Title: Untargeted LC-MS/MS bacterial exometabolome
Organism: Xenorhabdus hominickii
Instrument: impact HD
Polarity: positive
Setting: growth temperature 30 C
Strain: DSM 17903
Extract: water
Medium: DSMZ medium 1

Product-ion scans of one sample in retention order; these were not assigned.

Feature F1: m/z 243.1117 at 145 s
83.9966,100.0
86.0490,61.3
197.1011,49.6
98.9311,39.8
116.9457,21.6
84.0320,18.0
152.9746,16.0
134.9583,15.6
141.0685,11.5
169.1025,10.0

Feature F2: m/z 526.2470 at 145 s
189.0584,100.0
197.0652,72.2
153.0692,68.2
181.0676,57.1
169.0669,51.7
155.0481,47.8
482.2554,41.8
129.0637,34.0
86.0495,33.6
369.2022,31.2

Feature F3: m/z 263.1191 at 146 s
120.0409,100.0
116.0299,24.2
103.0110,10.4
121.0449,7.6
70.0133,5.5

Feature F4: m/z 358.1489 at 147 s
86.0492,100.0
181.0317,99.5
209.0299,90.5
139.0135,86.2
83.9970,69.2
132.0635,56.4
227.0424,42.7
132.0270,38.7
333.0624,35.4
167.0120,33.6

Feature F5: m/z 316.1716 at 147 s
173.0982,100.0
116.0295,62.0
149.0252,49.0
86.0485,33.8
104.9905,21.9
128.0686,15.8
70.0129,13.5
174.1013,8.4
150.0256,7.1
130.0263,6.7

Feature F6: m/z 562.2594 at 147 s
562.2606,100.0
518.2692,37.6
120.0413,23.3
231.0747,20.6
189.0594,18.7
342.1810,18.5
129.0645,18.1
132.0276,17.8
141.0663,13.7
519.2645,13.0

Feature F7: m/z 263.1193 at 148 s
120.0409,100.0
116.0297,23.6
103.0107,13.6
121.0445,7.4
70.0135,7.3

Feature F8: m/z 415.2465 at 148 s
169.1021,100.0
171.0819,70.1
199.0805,50.7
197.1012,50.0
314.1920,36.0
70.0135,30.9
217.1297,25.4
127.0482,22.9
155.0481,17.7
298.1597,14.8

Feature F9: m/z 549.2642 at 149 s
226.0948,100.0
209.0659,97.6
155.0478,71.1
229.0947,69.1
181.0674,63.5
115.0458,56.9
198.0963,39.1
127.0481,33.4
70.0135,31.5
341.1703,25.9

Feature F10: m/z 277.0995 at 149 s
120.0410,100.0
98.9314,20.1
186.0622,18.9
83.9971,13.3
116.9452,11.7
231.0908,10.1
103.0110,7.8
152.9728,7.6
184.0483,7.2
121.0434,6.9

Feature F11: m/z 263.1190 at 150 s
120.0408,100.0
116.0298,19.5
103.0107,11.5
121.0439,7.4
70.0137,5.5

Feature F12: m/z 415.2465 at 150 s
169.1021,100.0
171.0818,67.4
199.0804,54.5
197.1013,49.4
70.0135,35.3
314.1923,28.1
155.0476,22.3
217.1290,21.5
298.1591,18.2
116.0297,15.6

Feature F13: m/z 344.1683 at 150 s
201.0968,100.0
86.0486,77.7
116.0299,67.9
142.0501,54.3
155.0843,30.0
141.0656,25.0
199.0814,21.6
72.0302,20.2
129.0652,17.2
171.0815,16.2

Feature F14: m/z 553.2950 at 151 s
155.0482,100.0
229.0950,99.3
127.0479,55.2
286.1232,33.2
553.2946,21.3
70.0136,16.5
212.0786,13.1
183.1209,13.0
322.1020,12.3
325.1722,11.8

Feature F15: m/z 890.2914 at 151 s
792.3102,100.0
546.1841,87.8
675.2306,56.9
890.2935,50.9
376.1075,44.3
247.0530,43.5
793.3150,43.4
546.2378,42.0
219.0551,41.2
445.1342,39.1

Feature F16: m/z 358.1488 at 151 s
132.0274,100.0
104.9905,48.0
86.0498,44.6
163.0419,42.9
139.0143,38.9
209.0309,37.8
197.1016,32.4
116.0299,29.6
181.0314,23.4
86.0120,23.3

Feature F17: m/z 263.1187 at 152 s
120.0408,100.0
116.0296,21.3
103.0109,12.6
121.0443,9.7
70.0132,6.7

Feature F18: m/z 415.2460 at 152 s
169.1020,100.0
171.0816,77.5
197.1007,61.8
199.0816,55.0
116.0300,47.3
70.0133,37.3
217.1292,37.2
314.1922,35.0
86.0490,34.8
187.0440,30.5

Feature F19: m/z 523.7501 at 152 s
217.0934,100.0
218.0972,12.8
129.0635,11.3
70.0130,10.9
133.0224,10.1
244.0715,9.4
86.0493,9.0
244.1074,6.7
359.1055,6.5
199.0816,6.5

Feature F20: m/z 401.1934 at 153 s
116.0299,100.0
86.0485,80.8
136.0250,71.2
129.0646,41.0
173.0244,39.8
145.0253,37.5
70.0131,36.2
72.0307,17.0
84.0332,16.3
110.0278,12.6

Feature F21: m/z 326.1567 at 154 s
116.0296,100.0
183.0841,95.0
83.9967,24.2
70.0139,20.7
72.0297,17.6
138.0547,13.1
155.0840,7.6
184.0862,7.2
117.0326,5.4
110.0293,3.8

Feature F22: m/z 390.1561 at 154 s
136.0387,100.0
116.0298,60.8
181.0674,44.0
247.0870,32.6
120.0411,31.5
70.0136,19.3
263.1190,18.8
209.0660,17.1
83.9963,17.0
166.0562,12.3

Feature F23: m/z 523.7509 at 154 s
217.0933,100.0
129.0642,25.5
86.0493,23.6
218.0959,17.6
116.0303,17.2
189.0573,16.7
244.0690,14.7
155.0472,14.0
70.0128,13.9
120.0410,12.9

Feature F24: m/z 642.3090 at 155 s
212.0776,100.0
327.1529,91.8
184.0784,19.3
230.0905,18.6
328.1551,14.4
213.0650,13.7
310.1258,11.9
203.0397,8.6
86.0496,8.4
316.1354,8.3

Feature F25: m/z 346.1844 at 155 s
187.0797,100.0
183.0832,45.4
72.0295,34.9
116.0294,33.7
201.0966,32.9
86.0493,26.2
141.0661,16.0
120.0395,12.8
170.0507,10.5
142.0492,10.3

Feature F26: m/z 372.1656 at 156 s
83.9965,100.0
132.0643,82.9
167.0498,64.8
86.0491,57.9
102.0111,54.7
197.1007,43.2
195.0489,41.7
213.0612,33.8
129.0278,29.7
243.1115,23.4

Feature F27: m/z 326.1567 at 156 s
183.0833,100.0
116.0298,96.5
83.9966,38.5
72.0289,21.8
184.0874,12.3
70.0130,12.1
138.0558,11.0
110.0277,9.3
161.0731,9.0
306.1645,8.7

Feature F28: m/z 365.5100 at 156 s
86.0485,100.0
110.0295,91.1
116.0305,64.6
129.0638,60.2
217.0564,56.2
235.0966,51.5
83.9959,50.0
84.0320,35.3
156.0422,32.2
166.0277,31.4

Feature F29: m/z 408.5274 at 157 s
86.0489,100.0
110.0299,97.7
136.0384,93.4
83.9960,88.8
181.0311,71.4
116.0295,69.5
129.0636,65.5
217.0585,62.5
102.0109,57.7
253.1081,47.9

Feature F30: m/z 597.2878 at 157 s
229.1313,100.0
369.1297,16.0
241.0599,15.8
230.1349,14.5
101.0273,12.3
209.0667,9.0
183.1195,8.7
70.0134,8.4
181.0675,6.8
213.0614,6.3

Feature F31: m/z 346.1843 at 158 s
187.0788,100.0
72.0297,28.0
86.0498,23.4
141.0665,21.8
170.0519,15.1
110.0290,11.5
120.0403,10.8
132.0650,9.5
201.0978,8.7
116.0291,8.1

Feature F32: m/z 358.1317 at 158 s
167.0499,100.0
116.0298,70.6
180.0832,22.7
163.0436,21.1
104.9910,16.8
86.0489,15.3
70.0132,14.8
226.0972,14.7
83.9975,11.1
245.1270,9.1

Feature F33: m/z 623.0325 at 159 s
623.0327,100.0
540.0026,80.9
477.9846,36.7
558.0146,31.0
393.9613,19.9
475.9876,18.1
455.9806,17.5
415.9655,12.0
413.9687,11.6
331.9408,9.0

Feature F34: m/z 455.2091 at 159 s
181.0685,100.0
199.0806,74.8
227.0793,71.0
70.0134,63.8
358.1852,53.0
183.0840,50.0
209.0657,44.3
86.0489,41.1
153.0693,40.9
229.1311,40.1

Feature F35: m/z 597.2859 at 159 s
229.1314,100.0
241.0591,17.1
369.1272,16.0
101.0272,15.3
70.0134,13.4
181.0681,10.5
183.1199,10.3
209.0668,10.1
230.1343,9.6
155.0483,9.1

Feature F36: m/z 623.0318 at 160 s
623.0323,100.0
540.0023,82.6
558.0138,32.1
477.9834,31.5
393.9608,17.0
455.9795,16.3
475.9880,15.3
415.9647,11.2
413.9662,10.3
541.0024,8.7

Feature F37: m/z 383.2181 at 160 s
155.0479,100.0
127.0475,86.3
70.0133,19.2
86.0493,16.1
116.0293,12.8
110.0297,9.1
173.0606,6.8
128.0496,6.8
240.1550,5.8
156.0507,5.5

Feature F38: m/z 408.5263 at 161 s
110.0295,100.0
116.0299,89.6
83.9961,75.4
102.0119,74.3
217.0576,73.1
129.0639,64.7
86.0490,53.5
181.0322,53.1
235.0942,45.1
253.1096,37.7

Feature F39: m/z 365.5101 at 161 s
110.0297,100.0
116.0295,63.2
129.0638,53.9
86.0484,42.2
217.0575,39.9
83.9960,37.0
235.0957,34.1
181.0330,29.5
156.0431,26.3
139.0135,25.2

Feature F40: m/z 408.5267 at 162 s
110.0290,100.0
83.9966,78.1
116.0301,67.6
181.0313,58.9
102.0110,51.3
86.0488,44.1
129.0641,43.2
217.0563,42.0
245.0549,39.7
227.0426,35.2

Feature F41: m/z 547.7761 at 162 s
245.0548,100.0
217.0566,73.6
547.7765,56.6
116.0303,49.6
546.2654,48.5
253.1099,46.6
86.0496,44.7
110.0290,42.1
235.0976,26.6
213.0984,25.5

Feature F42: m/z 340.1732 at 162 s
181.0675,100.0
209.0666,33.1
83.9971,25.1
70.0139,24.7
182.0715,13.7
120.0397,10.9
86.0487,10.8
132.0645,10.5
84.0330,9.8
229.1278,8.2

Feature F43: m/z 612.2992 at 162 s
612.3002,100.0
116.0304,62.4
110.0294,59.9
374.1088,47.2
245.0561,47.1
253.1097,45.1
227.0416,32.8
102.0113,32.5
610.2717,25.6
609.3345,24.7

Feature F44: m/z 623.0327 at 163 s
623.0322,100.0
540.0035,80.2
477.9849,28.8
558.0148,28.2
475.9882,18.3
455.9807,15.4
393.9610,12.4
415.9659,11.7
413.9692,9.8
541.0081,9.2

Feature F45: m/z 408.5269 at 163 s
110.0293,100.0
83.9964,91.8
116.0295,84.3
181.0310,72.4
102.0114,72.1
129.0640,61.9
86.0492,54.2
217.0574,51.9
253.1093,51.1
245.0555,42.3

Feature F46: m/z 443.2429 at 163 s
86.0490,100.0
183.0836,78.4
110.0298,21.8
116.0311,19.6
129.0632,18.1
213.0622,16.2
229.1315,15.9
233.1254,14.6
120.0257,13.9
102.0108,13.2

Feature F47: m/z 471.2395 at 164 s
229.1304,100.0
197.1022,95.7
148.0259,81.2
86.0495,45.9
247.1078,35.1
72.0293,34.8
102.0114,28.5
83.9965,26.5
70.0132,23.2
116.0300,21.0

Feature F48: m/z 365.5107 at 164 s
110.0294,100.0
86.0497,67.1
129.0636,42.6
235.0926,31.8
116.0291,31.7
217.0593,31.0
83.9972,23.5
197.1020,22.5
84.0336,22.2
132.0634,19.4

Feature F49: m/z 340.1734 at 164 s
181.0684,100.0
70.0136,43.4
83.9961,21.9
229.1296,21.2
86.0493,18.2
209.0674,18.0
182.0703,14.8
104.9907,12.6
120.0419,12.6
116.0311,11.4

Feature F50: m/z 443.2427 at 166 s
86.0491,100.0
229.1301,52.1
183.0826,43.3
120.0411,41.7
186.0946,39.2
187.0801,26.4
213.0986,25.5
110.0283,24.4
116.0308,22.4
129.0644,22.2

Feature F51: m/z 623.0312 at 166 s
623.0320,100.0
540.0030,76.2
477.9830,30.4
558.0147,24.5
580.3447,23.2
455.9792,15.6
475.9871,15.4
393.9604,13.9
150.0679,12.8
235.0963,12.7

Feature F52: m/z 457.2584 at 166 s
181.0672,100.0
209.0667,83.0
199.0807,73.7
169.1025,70.9
70.0130,45.3
197.1016,38.1
86.0493,32.7
227.0793,31.7
231.1477,29.1
116.0302,27.3

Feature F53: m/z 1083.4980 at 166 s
1083.4951,100.0
230.0912,25.4
342.1512,17.9
742.3585,17.0
713.2785,10.2
1081.5073,10.1
602.2367,9.9
351.1877,9.5
655.3238,9.3
725.3272,9.2

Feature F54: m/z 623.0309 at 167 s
623.0319,100.0
540.0038,88.6
477.9835,33.5
558.0148,30.3
475.9876,21.2
393.9595,17.4
455.9794,15.4
413.9688,12.8
415.9638,11.7
541.0060,11.2

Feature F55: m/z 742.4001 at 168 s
742.4025,100.0
284.1051,58.1
496.2723,56.6
383.1800,54.7
397.1978,33.5
643.3365,30.8
197.1005,25.8
468.2770,25.8
86.0493,23.0
497.2742,22.9

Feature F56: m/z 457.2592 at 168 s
227.0794,100.0
199.0804,71.4
358.1838,65.7
86.0487,65.5
209.0654,64.9
181.0668,59.4
169.1023,55.6
116.0297,51.2
243.1120,44.4
197.1032,38.8

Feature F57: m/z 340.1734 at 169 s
116.0296,100.0
197.1013,65.3
86.0491,28.3
83.9963,18.8
70.0137,16.2
129.0267,14.5
174.0233,8.8
198.1037,6.0
146.0242,5.1
117.0336,5.0

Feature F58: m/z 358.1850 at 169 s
201.0970,100.0
86.0493,85.6
142.0505,56.5
156.0692,56.5
170.0287,45.8
116.0295,39.9
199.0807,33.2
163.0419,30.2
169.1025,30.2
213.0973,28.2

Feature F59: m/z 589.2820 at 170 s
304.1358,100.0
86.0489,93.8
173.0256,83.1
286.1220,72.9
132.0636,60.3
240.1118,44.7
145.0255,44.4
258.1236,42.7
129.0631,37.2
189.0966,35.3

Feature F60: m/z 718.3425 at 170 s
718.3413,100.0
110.0293,49.6
586.1988,28.5
457.1505,25.8
253.1084,25.1
116.0302,23.9
660.8116,23.6
245.0552,22.6
102.0113,17.1
661.3106,15.4
